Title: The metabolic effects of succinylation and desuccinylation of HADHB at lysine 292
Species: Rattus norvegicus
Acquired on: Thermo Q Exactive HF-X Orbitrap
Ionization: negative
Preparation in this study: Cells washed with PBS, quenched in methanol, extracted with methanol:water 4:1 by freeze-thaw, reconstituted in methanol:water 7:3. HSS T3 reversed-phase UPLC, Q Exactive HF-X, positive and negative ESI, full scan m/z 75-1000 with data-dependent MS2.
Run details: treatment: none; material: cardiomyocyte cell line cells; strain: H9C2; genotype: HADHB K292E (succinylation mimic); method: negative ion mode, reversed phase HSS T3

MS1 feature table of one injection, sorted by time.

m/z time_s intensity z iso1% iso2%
265.1651 362 3.8e6 - - -
155.0258 362 2.8e6 - - -
571.2877 362 2.6e6 - - -
155.8645 362 2.2e6 - - -
239.1644 362 1.9e6 - - -
201.1484 362 1.9e6 - - -
282.2061 362 1.9e6 - - -
309.1703 362 1.8e6 - - -
320.0719 362 1.4e6 - - -
75.0076 362 1.0e6 - - -
172.1055 362 1.0e6 - - -
142.0500 362 1.0e6 - - -
171.0268 362 1.0e6 - - -
153.8677 363 3.3e6 - - -
229.1433 363 1.9e6 - - -
131.0700 363 1.4e6 - - -
96.9723 363 1.3e6 - - -
377.0126 364 4.7e6 - - -
255.1598 364 1.4e6 - - -
265.1446 365 3.1e6 - - -
116.9712 365 1.6e6 - - -
132.9453 365 7.6e5 - - -
213.1492 365 4.3e6 - - -
137.0233 365 1.8e6 - - -
287.2211 365 1.2e6 - - -
221.0661 365 1.2e6 - - -
487.1969 365 9.1e5 - - -
227.1285 365 8.9e5 - - -
159.0290 365 7.3e5 - - -
102.0548 365 5.4e5 - - -
157.0129 365 5.0e5 - - -
117.0180 366 3.7e6 - - -
194.1179 366 2.4e6 - - -
197.8075 366 1.8e6 - - -
269.1208 366 1.8e6 - - -
155.0009 366 1.7e6 - - -
173.0811 366 1.1e6 - - -
505.2068 366 9.1e5 - - -
94.9240 366 8.9e5 - - -
207.1023 366 8.7e5 - - -
155.0703 366 8.2e5 - - -
91.0211 366 7.2e5 - - -
342.2463 367 1.7e6 - - -
103.0389 367 1.1e6 - - -
180.0659 367 8.6e5 - - -
211.0355 367 7.7e5 - - -
144.0656 367 7.0e5 - - -
113.0598 367 5.5e5 - - -
156.9900 368 1.6e6 - - -
242.1756 368 1.3e6 - - -
498.2613 368 8.1e5 - - -
474.6886 368 7.9e5 - - -
159.9383 368 5.9e5 - - -
221.1534 368 3.4e6 - - -
220.1463 368 2.2e6 - - -
329.1525 368 1.2e6 - - -
764.5987 368 1.2e6 - - -
247.1328 368 8.8e5 - - -
129.0909 368 8.6e5 - - -
235.1340 368 8.5e5 - - -
173.1171 368 7.5e5 - - -
225.0616 368 7.4e5 - - -
257.1756 369 4.9e6 - - -
78.9580 369 4.3e6 - - -
745.5017 369 8.5e5 - - -
130.0497 369 8.4e5 - - -
447.1330 369 6.9e5 - - -
356.2631 370 1.8e6 1 32 -
700.5228 370 1.3e6 - - -
172.1418 370 6.7e5 - - -
114.0185 370 5.6e5 - - -
329.1970 370 4.8e5 - - -
151.0391 370 4.5e5 - - -
158.0895 370 4.1e5 - - -
526.2931 371 2.5e6 - - -
191.1066 371 2.1e6 - - -
546.2815 371 1.9e6 - - -
283.1102 371 1.9e6 - - -
248.0800 371 1.5e6 - - -
323.1489 371 1.1e6 - - -
739.5394 371 8.8e5 - - -
88.0029 371 8.7e5 - - -
122.0237 371 8.3e5 - - -
270.2069 371 7.9e5 - - -
249.1491 371 7.5e5 - - -
353.1389 371 5.8e5 - - -
97.0647 371 4.8e5 - - -
88.0394 371 4.9e6 - - -
298.1657 371 2.7e6 - - -
269.1756 371 1.1e6 - - -
201.9565 371 8.4e5 - - -
137.0345 371 7.7e5 - - -
400.2281 371 7.5e5 - - -
409.2363 371 6.6e5 - - -
689.5555 371 6.5e5 - - -
623.3171 371 5.2e5 - - -
621.3008 372 2.3e6 - - -
135.0441 372 1.6e6 - - -
508.3417 372 1.1e6 - - -
568.2652 372 9.2e5 - - -
250.1441 372 8.5e5 - - -
225.0508 372 6.7e5 - - -
450.2965 372 6.5e5 - - -
461.6813 372 6.3e5 - - -
97.0285 372 5.4e5 - - -
78.9580 373 3.7e6 - - -
789.6090 373 3.4e6 - - -
233.1028 373 1.8e6 - - -
351.1824 373 1.1e6 - - -
331.1421 373 1.1e6 - - -
219.1384 373 7.6e5 - - -
277.0331 373 7.5e5 - - -
522.3307 373 6.6e5 - - -
117.9324 373 6.4e5 - - -
95.0239 373 6.3e5 - - -
466.1715 373 5.6e5 - - -
102.0267 373 5.4e5 - - -
727.5429 373 5.3e5 - - -
293.1239 374 1.1e6 - - -
133.0495 374 6.5e5 - - -
177.0392 374 5.4e5 - - -
395.2431 374 3.2e6 1 22 -
151.0248 374 1.1e6 - - -
208.0607 374 8.8e5 - - -
867.5947 374 7.1e5 - - -
127.0752 374 4.4e5 - - -
200.0108 375 2.3e6 - - -
483.2731 375 1.5e6 - - -
301.1591 375 1.2e6 - - -
291.1229 375 8.7e5 - - -
112.9982 375 7.1e5 - - -
325.2010 375 5.9e5 - - -
542.2875 375 4.4e5 - - -
169.1222 376 3.7e6 1 13 -
281.2487 376 2.6e6 1 18 -
283.1908 376 2.1e6 - - -
307.1551 376 1.4e6 - - -
777.5760 376 1.2e6 - - -
869.6009 376 1.1e6 - - -
253.0746 376 9.4e5 - - -
847.6178 376 9.4e5 - - -
202.0083 376 7.9e5 - - -
343.2489 376 6.8e5 - - -
88.0110 376 6.7e5 - - -
210.0760 376 6.2e5 - - -
311.1864 376 5.0e5 - - -
207.1023 376 4.8e5 - - -
197.1539 376 4.6e5 - - -
87.8402 376 4.1e5 - - -
247.1701 377 4.1e6 - - -
496.2690 377 3.6e6 1 22 -
353.1014 377 2.5e6 1 22 -
434.2131 377 1.2e6 - - -
215.1283 377 9.0e5 - - -
412.2746 377 5.8e5 - - -
715.5070 377 5.1e5 - - -
297.2786 377 4.5e5 - - -
309.1707 377 4.0e6 1 21 -
211.0352 377 4.0e6 - - -
394.3047 377 2.7e6 - - -
373.0438 377 2.0e6 - - -
823.6228 377 1.3e6 - - -
601.3219 377 1.2e6 - - -
269.2487 377 9.8e5 - - -
807.6185 377 9.5e5 - - -
203.1431 377 8.4e5 - - -
357.2651 377 6.0e5 - - -
760.5746 377 5.7e5 - - -
243.1953 378 1.8e6 - - -
788.5350 378 1.5e6 - - -
299.1855 378 1.5e6 - - -
224.1654 378 8.7e5 - - -
269.1395 378 8.6e5 - - -
123.0077 378 6.9e5 - - -
291.1593 378 6.2e5 - - -
894.6152 378 5.9e5 - - -
113.0596 378 3.5e5 - - -
251.1643 379 3.2e6 - - -
842.5957 379 2.7e6 - - -
343.2126 379 2.2e6 - - -
585.3049 379 9.2e5 - - -
209.1178 379 8.2e5 - - -
454.3233 379 7.4e5 - - -
864.5712 379 7.2e5 - - -
122.0316 379 6.1e5 - - -
118.9683 379 5.8e5 - - -
116.9370 379 4.2e5 - - -
841.5837 380 1.5e6 - - -
247.0969 380 1.5e6 - - -
806.5847 380 1.0e6 - - -
698.5157 380 9.3e5 - - -
379.3158 380 6.3e5 - - -
796.5475 380 5.1e5 - - -
375.0233 380 1.6e6 - - -
219.1023 380 1.3e6 - - -
572.2929 380 1.2e6 - - -
111.0803 380 8.6e5 - - -
323.1856 380 6.3e5 - - -
109.0283 380 3.8e5 - - -
465.1684 381 3.0e6 - - -
429.1916 381 1.8e6 - - -
101.0597 381 1.3e6 - - -
217.0865 381 1.3e6 - - -
467.0640 381 1.2e6 - - -
301.0154 381 1.1e6 - - -
467.1669 381 1.1e6 - - -
802.5911 381 1.0e6 - - -
840.5771 382 2.9e6 - - -
139.0392 382 2.9e6 - - -
737.5368 382 1.9e6 - - -
777.5623 382 1.6e6 - - -
794.5483 382 1.4e6 - - -
281.1956 382 1.2e6 - - -
779.5679 382 8.8e5 - - -
144.9907 382 8.0e5 - - -
831.5959 382 7.7e5 - - -
152.0013 382 7.4e5 - - -
158.0812 382 7.3e5 - - -
525.3043 383 3.8e6 - - -
159.1349 383 3.5e6 - - -
452.2764 383 3.5e6 1 27 -
424.2477 383 3.1e6 1 21 -
115.0025 383 1.1e6 - - -
147.0289 383 1.1e6 - - -
321.2918 383 1.1e6 - - -
357.0146 383 1.1e6 - - -
834.5256 383 1.0e6 - - -
225.0073 383 1.0e6 - - -
89.0267 383 9.4e5 - - -
550.3131 383 9.1e5 - - -
886.5551 383 8.8e5 - - -
85.0283 383 7.7e5 - - -
883.5306 383 6.4e5 - - -
227.1639 383 4.2e6 1 17 -
220.1625 383 3.9e6 - - -
271.1914 383 3.0e6 - - -
179.1072 383 2.4e6 - - -
687.5464 383 2.3e6 - - -
736.5260 383 1.6e6 - - -
744.5521 383 1.6e6 - - -
217.1436 383 1.6e6 - - -
453.0101 383 1.6e6 - - -
337.1651 383 1.5e6 - - -
205.1229 383 1.1e6 - - -
161.1368 383 1.0e6 - - -
279.1591 383 1.0e6 - - -
688.4876 383 1.0e6 - - -
129.0373 383 1.0e6 - - -
733.5523 383 9.9e5 - - -
919.7206 383 9.8e5 - - -
917.7028 383 9.1e5 - - -
466.1704 383 8.3e5 - - -
118.3073 383 7.8e5 - - -
417.3219 383 6.4e5 - - -
263.1647 383 6.2e5 - - -
83.1698 383 5.0e5 - - -
84.0080 384 4.2e6 - - -
742.5397 384 3.7e6 1 46 -
293.1966 384 3.0e6 - - -
716.5247 384 2.9e6 1 51 -
233.1174 384 2.6e6 - - -
765.5403 384 1.8e6 - - -
714.5115 384 1.4e6 - - -
726.5432 384 1.3e6 - - -
870.6203 384 1.2e6 - - -
243.1600 384 1.0e6 - - -
169.0858 384 1.0e6 - - -
791.6349 384 7.3e5 - - -
248.5809 384 6.3e5 - - -
582.3749 385 4.8e6 - - -
359.0481 385 4.6e6 1 31 -
724.5277 385 3.6e6 1 40 -
776.5605 385 3.3e6 - - -
160.1287 385 3.2e6 - - -
772.5242 385 3.0e6 - - -
300.0262 385 2.3e6 - - -
142.0194 385 1.9e6 - - -
301.0235 385 1.3e6 - - -
701.5279 385 1.3e6 - - -
294.1979 385 1.1e6 - - -
297.2427 385 9.9e5 - - -
544.2655 385 8.6e5 - - -
75.0077 385 7.9e5 - - -
766.5340 386 4.4e6 - - -
763.5935 386 4.3e6 - - -
774.5444 386 4.2e6 - - -
215.1644 386 2.1e6 - - -
740.5228 386 1.6e6 - - -
832.6009 386 1.3e6 - - -
447.0634 386 1.2e6 - - -
814.5619 386 9.8e5 - - -
450.2964 386 8.0e5 - - -
764.6101 386 7.8e5 - - -
90.9547 386 7.1e5 - - -
114.0185 386 7.1e5 - - -
190.9476 386 6.4e5 - - -
173.1173 386 5.4e5 - - -
229.1433 386 1.3e6 - - -
130.0498 386 1.0e6 - - -
102.0186 386 9.6e5 - - -
98.0237 386 8.6e5 - - -
221.1538 386 8.2e5 - - -
847.6178 386 7.5e5 - - -
285.2065 387 3.8e6 - - -
804.5692 387 2.8e6 1 56 -
178.1233 387 2.3e6 - - -
311.2229 387 2.2e6 - - -
830.5929 387 1.5e6 - - -
527.2998 387 1.2e6 - - -
193.1591 387 9.8e5 - - -
361.0451 387 7.3e5 - - -
84.0079 388 4.8e6 - - -
764.5314 388 3.5e6 - - -
817.5774 388 3.4e6 - - -
868.6103 388 2.8e6 1 43 -
544.3062 388 2.8e6 - - -
146.0363 388 2.4e6 - - -
161.0594 388 2.3e6 - - -
700.5319 388 2.2e6 - - -
583.3789 388 1.6e6 - - -
720.4946 388 1.5e6 - - -
601.3298 388 1.4e6 - - -
425.0509 388 1.2e6 - - -
149.0087 388 1.1e6 - - -
365.2665 388 1.0e6 - - -
133.0647 388 1.0e6 - - -
705.3233 388 1.0e6 - - -
267.1956 388 8.9e5 - - -
738.5365 388 8.6e5 - - -
886.5551 388 8.0e5 - - -
474.2579 388 7.9e5 - - -
435.0008 388 7.2e5 - - -
255.1598 388 7.1e5 - - -
137.0346 388 7.0e5 - - -
255.1968 389 4.8e6 1 16 -
389.0744 389 2.9e6 - - -
767.5384 389 2.1e6 - - -
353.1808 389 2.0e6 - - -
167.0195 389 1.6e6 - - -
380.2791 389 1.3e6 - - -
806.5846 389 1.1e6 - - -
327.0995 389 8.0e5 - - -
688.5458 389 7.9e5 - - -
315.0569 389 7.3e5 - - -
434.3208 389 7.2e5 - - -
892.6077 389 6.6e5 - - -
209.1543 389 5.1e5 - - -
247.2182 389 1.7e6 - - -
695.3456 389 9.3e5 - - -
225.0616 389 7.2e5 - - -
94.9241 389 6.0e5 - - -
265.0905 389 5.6e5 - - -
283.1547 389 4.2e5 - - -
267.1601 390 1.0e6 - - -
197.0959 390 9.8e5 - - -
233.1039 390 7.7e5 - - -
251.1135 390 6.9e5 - - -
278.1869 391 2.4e6 - - -
778.5621 391 2.4e6 - - -
794.5602 391 1.2e6 - - -
768.5405 391 1.1e6 - - -
253.2171 391 1.0e6 - - -
408.2509 391 1.0e6 - - -
327.2166 391 9.3e5 - - -
181.1590 391 8.5e5 - - -
864.5711 391 7.9e5 - - -
857.5190 391 6.9e5 - - -
152.0341 391 6.3e5 - - -
103.0024 391 6.2e5 - - -
144.0291 391 4.9e5 - - -
75.0076 391 4.5e5 - - -
263.1645 392 3.3e6 - - -
235.1692 392 1.9e6 - - -
435.2499 392 1.8e6 - - -
78.9580 392 1.8e6 - - -
843.5923 392 1.6e6 - - -
208.0977 392 1.3e6 - - -
528.2826 392 9.8e5 - - -
253.1804 392 8.4e5 - - -
478.2939 392 5.0e6 1 28 -
413.1974 392 3.4e6 1 25 -
759.5634 392 1.8e6 - - -
243.0095 392 9.1e5 - - -
391.0733 392 5.4e5 - - -
197.1539 392 5.4e5 - - -
231.1597 393 3.0e6 - - -
724.5201 393 2.5e6 - - -
866.5944 393 1.3e6 - - -
299.2217 393 6.3e5 - - -
281.2117 393 5.3e5 - - -
325.2013 394 1.7e6 - - -
257.2111 394 1.3e6 - - -
188.9508 394 7.5e5 - - -
357.2284 394 6.9e5 - - -
343.2852 394 6.8e5 - - -
511.2952 394 4.9e5 - - -
174.0401 394 4.3e5 - - -
137.8909 395 1.2e6 - - -
219.1389 395 1.1e6 - - -
207.1382 395 9.1e5 - - -
